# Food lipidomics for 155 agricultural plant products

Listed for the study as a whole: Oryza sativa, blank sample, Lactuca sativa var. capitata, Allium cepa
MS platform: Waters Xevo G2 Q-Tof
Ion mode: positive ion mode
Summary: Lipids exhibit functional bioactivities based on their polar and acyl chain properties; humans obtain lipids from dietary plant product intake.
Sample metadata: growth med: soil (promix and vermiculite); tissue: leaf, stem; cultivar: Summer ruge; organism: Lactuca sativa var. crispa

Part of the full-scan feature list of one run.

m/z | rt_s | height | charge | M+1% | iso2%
712.496 | 679 | 9.3e2 | - | - | -
171.148 | 679 | 4.2e2 | - | - | -
1262.133 | 679 | 4.8e2 | 1 | 46 | -
575.502 | 679 | 3.7e2 | - | - | -
715.516 | 680 | 5.6e2 | 1 | 45 | -
690.514 | 680 | 8.7e2 | - | - | -
695.457 | 680 | 4.3e2 | - | - | -
183.150 | 680 | 3.7e2 | - | - | -
693.448 | 680 | 3.5e2 | - | - | -
241.201 | 681 | 5.2e2 | - | - | -
712.484 | 681 | 4.2e2 | - | - | -
690.525 | 681 | 6.7e2 | - | - | -
149.931 | 682 | 9.0e2 | - | - | -
716.512 | 682 | 3.9e2 | - | - | -
673.480 | 682 | 4.5e2 | - | - | -
391.283 | 682 | 1.3e3 | - | - | -
188.960 | 682 | 8.4e2 | - | - | -
183.148 | 682 | 3.2e2 | - | - | -
391.288 | 683 | 1.3e3 | - | - | -
207.157 | 683 | 4.2e2 | - | - | -
392.284 | 683 | 6.2e2 | - | - | -
688.510 | 683 | 4.6e2 | - | - | -
690.501 | 683 | 1.1e3 | 1 | 53 | -
149.019 | 683 | 7.3e2 | - | - | -
758.562 | 683 | 6.0e2 | - | - | -
575.504 | 683 | 4.4e2 | - | - | -
188.958 | 683 | 9.4e2 | - | - | -
872.572 | 683 | 7.7e2 | - | - | -
190.958 | 684 | 1.0e3 | - | - | -
170.131 | 684 | 8.4e2 | - | - | -
1195.128 | 684 | 4.2e2 | - | - | -
782.568 | 684 | 3.3e2 | - | - | -
114.092 | 684 | 5.2e2 | - | - | -
139.125 | 684 | 4.8e2 | - | - | -
167.033 | 685 | 1.0e3 | - | - | -
1196.132 | 685 | 5.0e2 | 1 | 90 | -
139.119 | 686 | 3.9e2 | - | - | -
169.129 | 686 | 5.5e2 | - | - | -
129.101 | 686 | 5.1e2 | - | - | -
716.534 | 686 | 3.5e2 | - | - | -
697.475 | 687 | 4.4e2 | - | - | -
893.533 | 687 | 4.4e2 | - | - | -
536.436 | 687 | 5.5e2 | - | - | -
409.374 | 687 | 4.4e2 | - | - | -
758.562 | 687 | 4.0e2 | 1 | 48 | -
1196.112 | 687 | 5.1e2 | - | - | -
713.491 | 687 | 3.2e2 | - | - | -
170.125 | 688 | 9.0e2 | 1 | 18 | -
1195.133 | 688 | 5.3e2 | - | - | -
536.429 | 688 | 3.4e2 | - | - | -
190.958 | 688 | 1.0e3 | - | - | -
718.452 | 688 | 3.2e2 | - | - | -
688.505 | 688 | 4.4e2 | - | - | -
872.572 | 689 | 6.4e2 | - | - | -
279.158 | 689 | 3.8e2 | - | - | -
171.147 | 689 | 3.8e2 | - | - | -
712.485 | 689 | 6.9e2 | - | - | -
125.105 | 689 | 3.9e2 | - | - | -
688.495 | 690 | 6.0e2 | - | - | -
756.552 | 690 | 3.7e2 | - | - | -
170.130 | 690 | 1.2e3 | - | - | -
713.500 | 690 | 4.0e2 | - | - | -
183.147 | 690 | 3.9e2 | - | - | -
1276.091 | 690 | 3.7e2 | 1 | 52 | -
871.570 | 691 | 9.5e2 | - | - | -
714.522 | 691 | 5.0e2 | - | - | -
695.472 | 691 | 3.9e2 | - | - | -
688.467 | 691 | 3.6e2 | - | - | -
894.524 | 691 | 3.1e2 | - | - | -
279.160 | 692 | 3.2e2 | - | - | -
717.424 | 692 | 3.2e2 | - | - | -
575.513 | 692 | 4.2e2 | - | - | -
149.932 | 692 | 1.2e3 | - | - | -
155.116 | 692 | 6.6e2 | - | - | -
872.583 | 692 | 4.4e2 | - | - | -
716.523 | 692 | 4.3e2 | 1 | 31 | -
767.756 | 692 | 3.6e2 | - | - | -
690.506 | 692 | 1.4e3 | - | - | -
695.450 | 692 | 4.0e2 | 1 | 40 | -
129.099 | 693 | 4.2e2 | - | - | -
712.493 | 693 | 7.8e2 | - | - | -
872.558 | 693 | 4.5e2 | - | - | -
241.203 | 693 | 3.6e2 | - | - | -
183.149 | 693 | 3.3e2 | - | - | -
1518.274 | 693 | 3.9e2 | - | - | -
871.579 | 693 | 9.0e2 | - | - | -
715.516 | 693 | 3.6e2 | - | - | -
147.927 | 694 | 1.1e3 | - | - | -
391.286 | 694 | 1.2e3 | - | - | -
167.031 | 694 | 3.3e2 | - | - | -
279.157 | 695 | 4.2e2 | - | - | -
712.506 | 695 | 4.4e2 | - | - | -
697.478 | 695 | 3.8e2 | - | - | -
141.091 | 695 | 3.2e2 | - | - | -
695.460 | 696 | 4.4e2 | - | - | -
690.516 | 696 | 9.4e2 | 1 | 32 | -
872.586 | 696 | 7.5e2 | - | - | -
714.531 | 696 | 4.1e2 | - | - | -
688.490 | 696 | 4.1e2 | - | - | -
129.102 | 696 | 3.3e2 | - | - | -
